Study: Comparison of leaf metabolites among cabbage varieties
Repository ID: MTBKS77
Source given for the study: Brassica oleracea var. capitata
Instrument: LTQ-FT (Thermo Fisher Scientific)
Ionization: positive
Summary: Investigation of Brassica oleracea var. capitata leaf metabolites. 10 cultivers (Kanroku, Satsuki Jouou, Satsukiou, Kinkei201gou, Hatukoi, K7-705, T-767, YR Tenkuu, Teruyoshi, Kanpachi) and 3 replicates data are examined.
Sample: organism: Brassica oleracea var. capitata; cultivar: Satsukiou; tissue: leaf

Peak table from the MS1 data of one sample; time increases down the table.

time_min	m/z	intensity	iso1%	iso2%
49.63	729.494	1.2e4	-	-
49.63	598.491	1.1e4	-	-
49.63	726.332	1.0e4	-	-
49.63	585.412	8.6e3	-	-
49.66	1184.168	3.5e4	-	-
49.66	309.997	2.9e4	-	-
49.66	567.441	1.9e4	-	-
49.66	1021.767	1.9e4	-	-
49.66	378.018	1.8e4	-	-
49.66	307.227	1.3e4	-	-
49.66	1123.795	7.7e3	-	-
49.69	1494.003	2.4e4	74	43
49.69	767.542	1.3e4	-	-
49.69	587.441	1.1e4	-	-
49.69	831.572	1.0e4	-	-
49.72	764.515	4.4e4	58	-
49.72	864.584	3.6e4	58	-
49.72	626.478	3.6e4	62	-
49.72	747.469	1.8e4	59	-
49.72	747.522	1.5e4	-	-
49.72	1042.783	9.9e3	-	-
49.72	738.477	7.4e3	-	-
49.75	997.766	2.0e4	-	-
49.75	1124.533	1.6e4	108	-
49.75	336.326	1.5e4	-	-
49.75	730.497	1.4e4	-	-
49.75	786.465	1.2e4	-	-
49.75	764.464	1.0e4	-	-
49.75	1102.629	1.0e4	-	-
49.78	585.429	3.6e4	43	-
49.78	1183.666	2.7e4	-	-
49.78	585.441	2.6e4	40	-
49.78	778.548	2.2e4	-	-
49.78	1185.169	1.8e4	-	-
49.78	1085.695	1.6e4	-	-
49.78	769.471	1.4e4	-	-
49.81	817.558	1.7e4	-	-
49.81	769.449	1.1e4	-	-
49.81	748.527	9.5e3	-	-
49.81	249.206	7.8e3	-	-
